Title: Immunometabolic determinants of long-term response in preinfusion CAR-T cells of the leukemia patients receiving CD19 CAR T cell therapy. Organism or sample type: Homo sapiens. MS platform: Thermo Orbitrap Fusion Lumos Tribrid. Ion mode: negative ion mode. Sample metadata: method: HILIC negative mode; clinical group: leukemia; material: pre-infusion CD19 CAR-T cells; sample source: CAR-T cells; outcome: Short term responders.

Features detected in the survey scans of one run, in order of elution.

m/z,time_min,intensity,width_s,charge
199.036,11.67,2.8e4,136,-
192.959,11.69,2.8e4,48,-
134.865,11.70,2.5e4,18,-
118.030,11.71,7.4e4,203,-
168.836,11.71,6.4e4,59,-
202.052,11.71,2.8e4,5,-
112.999,11.72,2.8e5,2,-
160.842,11.72,2.1e5,49,-
162.839,11.72,2.1e5,48,-
172.831,11.72,4.7e4,60,-
186.866,11.73,3.3e4,72,-
202.090,11.74,1.4e5,4,-
164.836,11.74,6.8e4,49,-
282.958,11.74,3.5e4,21,-
88.004,11.75,2.3e5,25,-
184.887,11.75,3.2e4,28,-
91.030,11.80,1.7e5,17,-
336.887,11.80,5.7e4,23,-
127.001,11.81,7.4e4,169,-
314.906,11.84,3.1e4,26,-
202.056,11.85,4.8e4,10,-
202.090,11.86,1.4e5,5,-
147.012,11.86,1.0e5,65,-
85.004,11.88,2.3e5,4,-
338.899,11.88,3.3e4,25,-
213.880,11.91,4.5e4,53,-
112.999,11.92,2.7e5,3,-
91.030,11.92,1.4e5,7,-
194.039,11.92,2.9e4,46,-
85.004,11.93,2.6e5,4,-
202.061,11.94,7.1e4,24,-
112.999,11.96,2.6e5,7,-
154.928,11.96,8.2e4,46,-
274.887,11.96,2.9e4,28,-
202.058,11.97,6.0e4,16,-
202.090,11.98,1.5e5,4,-
334.873,11.98,5.9e4,30,-
202.050,11.99,3.7e4,7,-
156.925,12.00,3.0e4,45,-
177.903,12.00,2.8e4,41,-
198.984,12.08,4.5e4,44,-
202.473,12.08,3.3e4,11,3
286.912,12.08,3.3e4,51,-
210.931,12.10,6.3e4,68,-
336.910,12.10,2.6e4,33,-
358.909,12.10,2.5e4,34,-
115.040,12.15,1.9e5,13,-
119.017,12.16,2.8e5,22,-
189.858,12.19,5.0e4,57,-
88.004,12.22,2.0e5,19,-
370.869,12.24,5.3e4,32,1
112.989,12.24,3.9e4,15,-
112.988,12.24,3.2e4,11,-
187.861,12.26,7.7e4,64,-
208.934,12.27,1.5e5,77,-
181.947,12.33,5.9e4,59,-
434.861,12.33,4.9e4,68,-
202.475,12.34,3.1e4,27,-
214.880,12.36,2.5e4,40,-
106.041,12.37,2.5e4,21,-
202.090,12.41,1.8e5,8,-
112.988,12.41,3.4e4,5,-
201.683,12.42,3.1e4,5,-
314.873,12.44,2.9e4,74,-
112.999,12.46,2.2e5,12,-
112.989,12.46,3.7e4,6,-
202.052,12.46,2.6e4,4,-
202.055,12.54,4.2e4,4,-
115.040,12.59,1.8e5,19,1
350.850,12.59,2.7e4,79,-
201.687,12.62,2.8e4,4,-
202.058,12.63,4.7e4,3,-
202.052,12.63,4.2e4,4,-
202.048,12.64,4.7e4,10,-
112.999,12.65,2.3e5,22,1
88.004,12.73,2.0e5,46,-
202.089,12.73,2.0e5,4,-
106.041,12.77,2.6e4,4,-
202.103,12.84,2.9e4,6,-
257.819,12.84,2.6e4,105,-
112.989,12.86,5.7e4,5,-
202.090,12.88,2.2e5,6,-
125.900,12.94,2.8e4,30,-
202.064,12.95,1.9e5,41,-
178.292,12.95,2.5e4,22,-
202.045,12.95,2.5e4,4,-
202.061,12.96,6.8e4,5,-
201.687,12.97,2.8e4,6,-
202.055,12.98,4.2e4,6,-
136.892,13.05,3.4e4,47,-
112.988,13.08,6.7e4,7,-
202.089,13.09,1.9e5,16,-
201.684,13.11,3.7e4,9,-
202.061,13.12,9.5e4,8,-
202.038,13.12,3.3e4,8,-
202.054,13.13,3.8e4,9,-
116.934,13.13,2.7e4,5,-
202.090,13.14,2.3e5,12,-
112.989,13.14,7.9e4,3,-
112.999,13.17,2.2e5,13,-
231.943,13.27,2.7e4,61,-
169.834,13.27,2.7e4,37,-
116.934,13.29,3.8e4,28,-
201.352,13.30,2.5e4,17,-
125.900,13.31,3.4e4,18,-
202.060,13.32,1.2e5,5,-
202.474,13.32,4.7e4,15,-
112.999,13.35,2.3e5,13,-
202.049,13.35,3.7e4,3,-
202.055,13.44,5.5e4,5,-
201.685,13.44,4.8e4,16,-
112.999,13.45,2.2e5,11,-
202.090,13.46,2.5e5,4,-
155.009,13.46,2.5e4,9,-
202.061,13.47,1.2e5,6,-
202.046,13.47,4.4e4,10,-
125.900,13.50,4.2e4,17,-
169.834,13.50,2.7e4,33,-
202.471,13.53,2.9e4,4,-
235.954,13.57,6.7e4,2,-
250.982,13.57,3.1e4,3,-
202.039,13.57,2.7e4,5,-
202.053,13.60,7.0e4,5,-
202.089,13.61,2.0e5,9,-
201.352,13.61,2.5e4,19,-
112.989,13.63,9.2e4,5,-
202.090,13.64,2.6e5,6,-
85.006,13.64,2.4e4,3,-
299.018,13.67,2.5e4,62,-
167.837,13.67,2.4e4,68,-
115.040,13.68,2.1e5,83,-
316.927,13.68,3.0e4,55,-
202.473,13.69,6.4e4,5,-
202.059,13.70,1.1e5,10,-
326.111,13.70,2.8e4,111,-
144.992,13.70,2.7e4,256,-
202.109,13.72,3.2e4,7,-
202.026,13.72,3.1e4,6,-
155.009,13.72,2.5e4,9,-
112.989,13.73,9.2e4,4,-
174.964,13.78,4.0e4,10,-
201.687,13.78,3.2e4,3,-
116.934,13.79,3.8e4,15,-
112.981,13.80,3.1e4,9,-
202.061,13.81,1.4e5,9,-
202.472,13.81,3.5e4,3,-
202.055,13.86,4.8e4,10,-
202.039,13.87,2.5e4,3,-
202.049,13.90,4.6e4,5,-
174.964,13.90,3.2e4,14,-
112.989,13.91,9.6e4,3,-
202.089,13.92,2.2e5,13,-
202.064,13.94,2.8e5,38,-
178.292,13.94,3.4e4,23,-
202.045,13.96,4.2e4,4,-
116.934,13.96,4.0e4,6,-
202.116,13.96,3.1e4,24,-
202.036,13.96,2.8e4,4,-
201.686,13.97,4.9e4,10,-
112.990,14.02,1.0e5,7,-
85.007,14.02,2.8e4,8,-
155.009,14.03,2.8e4,5,-
112.999,14.03,2.2e5,11,-
116.934,14.06,3.7e4,5,-
202.040,14.06,2.8e4,6,-
202.055,14.08,8.0e4,3,-
250.982,14.08,3.5e4,4,-
178.294,14.09,2.8e4,4,-
115.040,14.11,2.2e5,17,-
202.061,14.11,1.4e5,4,-
201.684,14.12,7.1e4,7,-
201.352,14.12,2.9e4,24,-
113.994,14.14,5.6e4,6,-
202.809,14.14,2.5e4,11,-
202.090,14.15,2.1e5,4,-
112.990,14.15,5.6e4,6,-
116.934,14.17,3.6e4,17,-
202.048,14.20,3.3e4,6,-
202.089,14.21,2.4e5,6,-
129.056,14.21,2.2e5,290,-
202.106,14.21,4.7e4,18,-
202.061,14.22,1.6e5,3,-
202.473,14.22,6.5e4,17,-
178.292,14.22,3.7e4,8,-
301.129,14.22,2.6e4,5,-
299.971,14.23,2.5e4,49,-
112.990,14.26,1.1e5,2,-
113.994,14.26,8.7e4,8,-
155.009,14.27,2.8e4,5,-
202.090,14.27,2.8e5,4,-
288.002,14.28,3.4e4,6,-
112.989,14.29,8.7e4,3,-
202.061,14.37,1.2e5,9,-
202.056,14.37,6.7e4,10,-
202.039,14.37,2.8e4,4,-
112.999,14.40,2.2e5,19,-
202.047,14.40,4.7e4,4,-
115.040,14.42,2.0e5,9,-
112.989,14.45,7.6e4,7,-
116.934,14.45,3.9e4,10,-
